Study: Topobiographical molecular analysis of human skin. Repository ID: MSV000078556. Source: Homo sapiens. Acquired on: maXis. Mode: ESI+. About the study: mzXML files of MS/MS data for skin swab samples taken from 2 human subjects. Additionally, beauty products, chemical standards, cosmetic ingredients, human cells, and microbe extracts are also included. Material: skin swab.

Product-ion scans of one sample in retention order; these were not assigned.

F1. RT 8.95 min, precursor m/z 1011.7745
211.135 9
233.115 41
281.250 9
309.281 9
327.192 10
517.385 100
518.388 37
519.396 20
521.412 8
1011.774 12

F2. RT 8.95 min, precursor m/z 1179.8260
211.126 13
233.114 63
234.115 11
235.132 10
517.384 100
518.384 17
519.395 20
551.326 15
664.460 19
1179.827 11

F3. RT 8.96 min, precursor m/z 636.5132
141.111 15
211.087 18
283.262 18
395.367 88
396.367 30
413.376 100
414.378 31
415.381 17
583.474 31
601.486 17

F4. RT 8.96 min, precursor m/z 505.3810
97.054 6
109.100 5
184.143 5
261.114 5
267.153 5
366.137 5
439.381 5
468.379 5
503.368 8
505.386 100

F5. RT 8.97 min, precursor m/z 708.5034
327.071 8
365.134 100
366.139 37
367.136 10
383.141 11
439.201 14
495.264 13
663.453 19
705.514 8
708.504 13

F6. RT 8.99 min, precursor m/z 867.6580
173.153 21
227.126 11
231.193 21
255.228 27
337.099 12
525.397 11
864.611 23
864.689 12
865.619 25
867.651 100

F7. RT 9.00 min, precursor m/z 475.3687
149.099 9
163.105 7
167.927 8
169.114 7
191.106 10
235.058 7
365.144 8
385.229 8
473.360 100
475.367 22

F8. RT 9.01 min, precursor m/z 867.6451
173.150 30
231.193 14
255.228 28
366.134 16
827.600 14
863.607 18
864.609 16
865.651 18
865.716 23
867.650 100

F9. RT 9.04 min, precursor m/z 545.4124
109.068 12
109.099 12
139.075 11
215.105 11
261.111 17
261.150 13
337.102 18
338.101 12
510.408 12
545.412 100

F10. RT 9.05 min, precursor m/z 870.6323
115.110 14
173.153 42
255.229 27
365.136 17
690.642 15
867.651 100
868.157 71
868.590 24
868.664 78
870.632 85

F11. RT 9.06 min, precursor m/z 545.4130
154.088 6
164.115 10
230.879 5
231.136 6
261.140 11
262.146 9
269.179 6
337.103 18
443.424 5
545.415 100

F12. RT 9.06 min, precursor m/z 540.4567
109.064 22
109.102 17
139.075 21
145.100 21
151.074 65
163.111 32
203.145 24
221.152 100
222.156 22
239.164 64

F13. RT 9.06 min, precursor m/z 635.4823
173.149 15
217.186 15
241.200 15
283.261 35
366.251 14
632.583 23
633.425 19
633.467 19
633.580 14
635.488 100

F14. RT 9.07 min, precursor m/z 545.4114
95.082 3
145.104 3
146.105 3
194.130 3
261.113 3
261.146 8
507.389 3
543.393 4
543.425 5
545.416 100

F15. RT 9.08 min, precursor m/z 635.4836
115.079 11
173.153 9
233.175 8
283.262 20
371.239 8
626.970 18
629.445 8
632.578 8
633.476 15
635.486 100

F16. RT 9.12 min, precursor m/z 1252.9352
175.134 12
239.157 10
247.165 9
691.415 10
695.496 9
703.518 9
719.541 10
1248.927 10
1249.821 19
1252.944 100

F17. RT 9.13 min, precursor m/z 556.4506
111.080 17
167.106 16
191.105 25
209.116 87
210.120 15
227.126 85
521.418 63
522.425 17
539.430 100
540.435 20

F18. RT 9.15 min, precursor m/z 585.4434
95.084 14
145.099 18
173.153 19
364.325 12
397.345 23
411.362 100
412.363 36
532.435 14
550.458 15
583.429 30

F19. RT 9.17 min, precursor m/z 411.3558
126.053 66
132.002 66
133.041 100
141.066 79
253.101 68
277.043 74
300.163 71
377.083 66
403.771 63
409.197 89

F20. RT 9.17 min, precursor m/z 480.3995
110.999 25
145.032 8
150.070 8
161.029 18
172.034 9
179.034 100
180.035 13
240.058 9
261.008 13
283.068 9

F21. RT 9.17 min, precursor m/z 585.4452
95.046 11
147.061 11
221.048 14
278.063 11
283.150 11
295.067 20
411.196 100
412.201 39
583.196 16
583.222 10

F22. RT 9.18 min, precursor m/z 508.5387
102.050 51
167.075 51
256.161 81
269.136 100
279.108 51
300.939 63
336.971 63
337.979 58
465.201 84
492.263 60

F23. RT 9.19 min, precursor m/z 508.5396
102.046 80
107.039 45
117.067 47
127.023 47
133.048 47
175.064 49
179.034 75
229.144 49
256.161 100
267.048 49

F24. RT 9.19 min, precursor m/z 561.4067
94.029 41
133.009 41
144.032 55
198.060 45
287.085 43
479.178 96
523.219 72
524.223 49
559.176 60
559.195 100

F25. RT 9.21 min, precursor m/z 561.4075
141.115 4
143.104 4
151.143 4
191.111 4
262.245 4
277.183 4
337.103 5
523.426 11
559.400 21
561.409 100

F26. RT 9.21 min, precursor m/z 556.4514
125.057 8
149.094 10
163.111 10
193.123 11
209.114 17
227.124 10
265.211 8
521.421 100
522.420 45
523.424 12

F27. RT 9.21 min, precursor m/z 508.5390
121.095 5
194.121 9
212.138 6
254.133 6
256.260 8
367.229 7
443.304 11
505.381 7
506.380 7
508.541 100

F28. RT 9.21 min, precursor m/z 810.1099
115.110 39
117.090 32
173.150 22
259.210 20
283.261 71
365.134 31
632.568 19
806.660 35
808.594 27
810.118 100

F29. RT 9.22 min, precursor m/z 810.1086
173.153 28
231.190 18
283.260 81
284.267 23
365.136 27
806.675 20
807.531 20
807.595 23
808.570 19
810.115 100

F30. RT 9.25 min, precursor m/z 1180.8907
107.038 12
125.073 6
133.050 11
159.055 9
255.124 6
309.154 100
310.157 22
1116.019 6
1176.195 6
1179.311 7

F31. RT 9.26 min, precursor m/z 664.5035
115.064 38
209.034 49
231.095 39
364.986 88
655.730 100
656.243 58
660.355 39
661.212 93
662.189 53
662.246 43

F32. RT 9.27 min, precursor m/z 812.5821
115.063 12
173.084 28
231.100 9
283.147 10
336.968 11
364.988 13
809.287 66
809.791 100
810.290 69
810.792 25

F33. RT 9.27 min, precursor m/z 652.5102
107.039 13
209.032 19
267.048 11
309.026 10
336.969 100
337.972 50
361.095 21
379.091 26
411.197 56
412.199 12

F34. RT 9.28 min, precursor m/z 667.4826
115.065 11
117.044 11
173.083 20
233.077 13
364.984 11
656.232 18
664.243 100
664.742 76
665.239 43
665.742 36

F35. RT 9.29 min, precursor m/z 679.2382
283.149 17
284.147 11
336.968 49
337.976 11
364.988 100
365.991 25
379.097 7
676.335 10
677.207 7
677.335 7

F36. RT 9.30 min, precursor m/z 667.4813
115.065 9
117.043 10
173.083 12
233.076 5
655.735 6
656.238 18
664.244 100
664.745 78
665.248 46
665.751 21

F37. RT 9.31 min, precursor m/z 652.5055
115.062 8
151.053 8
283.147 9
336.967 100
337.972 28
361.091 30
362.092 9
379.095 25
380.096 12
649.225 9

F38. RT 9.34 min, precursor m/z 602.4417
95.086 16
261.108 24
317.170 48
365.134 93
366.140 27
411.360 94
412.363 71
413.362 20
600.434 25
602.445 100

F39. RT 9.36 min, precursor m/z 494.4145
99.045 23
105.070 21
119.046 11
119.085 15
133.099 24
175.110 15
193.122 100
194.123 17
195.128 13
297.274 14

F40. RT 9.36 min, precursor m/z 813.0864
115.110 20
173.153 19
231.194 13
283.261 14
499.372 16
809.610 63
810.114 100
810.617 53
811.118 40
813.097 35

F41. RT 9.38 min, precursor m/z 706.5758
105.032 4
233.077 5
309.278 7
311.291 4
365.136 100
366.138 26
643.431 5
703.514 8
703.621 7
706.583 9

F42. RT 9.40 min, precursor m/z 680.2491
147.059 4
239.067 7
255.126 6
283.147 6
336.968 61
337.971 12
364.989 100
365.992 23
366.995 7
379.095 5

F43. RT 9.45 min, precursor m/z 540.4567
99.004 5
101.017 6
105.028 6
109.058 4
133.047 10
175.041 7
193.045 29
194.048 4
211.048 100
212.052 22

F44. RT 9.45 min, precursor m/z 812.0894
115.065 12
117.044 6
173.083 26
231.104 9
233.082 6
283.149 15
808.366 10
809.293 85
809.794 100
810.293 45

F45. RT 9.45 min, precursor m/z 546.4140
123.887 26
126.024 28
134.052 27
175.064 27
199.091 27
204.999 28
211.089 29
212.051 27
233.019 100
527.180 40

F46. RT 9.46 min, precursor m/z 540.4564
99.004 7
105.025 5
133.046 6
175.038 10
193.044 23
194.047 9
211.048 100
212.051 13
261.004 5
538.370 6

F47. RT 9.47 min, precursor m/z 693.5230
183.030 63
199.071 44
241.131 39
255.129 62
309.150 49
351.066 46
689.212 43
689.255 45
690.232 62
691.231 100

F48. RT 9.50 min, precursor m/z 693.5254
115.063 61
117.043 69
173.082 92
233.078 48
255.127 67
256.129 50
309.147 55
684.739 100
685.243 65
691.224 66

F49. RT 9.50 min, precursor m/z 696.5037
173.082 21
281.134 7
289.115 8
352.935 7
685.250 9
692.333 7
693.252 100
693.755 100
694.253 48
694.760 12

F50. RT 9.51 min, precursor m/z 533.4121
107.925 56
117.043 75
119.034 69
135.064 81
151.051 56
279.075 58
336.972 58
364.991 100
381.091 64
530.327 75

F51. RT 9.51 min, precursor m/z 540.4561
105.027 13
109.022 12
113.020 11
129.004 19
133.048 16
151.049 20
193.043 22
195.056 33
211.048 100
525.231 11

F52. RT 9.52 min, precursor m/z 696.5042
115.065 11
173.083 17
231.101 10
684.741 16
685.243 11
686.235 7
693.254 100
693.752 91
694.253 44
694.755 18

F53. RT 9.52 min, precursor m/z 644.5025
97.060 43
149.001 38
227.035 100
293.050 41
309.151 58
371.092 66
439.202 61
483.172 55
609.230 67
610.232 56

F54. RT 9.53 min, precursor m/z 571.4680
109.058 9
149.066 9
151.083 5
260.998 5
270.077 6
336.966 13
364.988 13
411.196 100
412.199 31
413.206 12

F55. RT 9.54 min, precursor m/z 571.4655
105.033 8
121.100 8
283.260 10
337.105 10
365.135 18
411.358 100
412.359 26
413.367 11
519.429 8
569.459 16

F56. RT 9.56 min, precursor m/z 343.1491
105.034 31
163.074 100
164.079 8
211.123 5
225.133 6
273.219 7
293.205 12
325.227 5
327.224 6
341.259 7

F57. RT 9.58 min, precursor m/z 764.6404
233.177 21
283.262 100
284.266 50
291.207 21
307.263 64
309.274 28
729.611 20
761.561 28
762.571 22
762.638 44

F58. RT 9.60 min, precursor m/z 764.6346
283.261 100
284.265 52
307.263 33
308.266 16
309.273 31
323.295 20
487.323 18
761.560 18
761.662 28
762.652 64

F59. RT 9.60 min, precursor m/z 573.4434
152.078 13
261.109 18
261.144 8
262.171 9
295.207 10
337.106 35
338.107 13
365.133 25
571.470 11
573.448 100

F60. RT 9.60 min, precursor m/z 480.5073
107.970 10
109.054 8
137.094 7
141.112 18
168.146 8
226.951 7
256.265 16
309.990 8
463.397 9
480.514 100
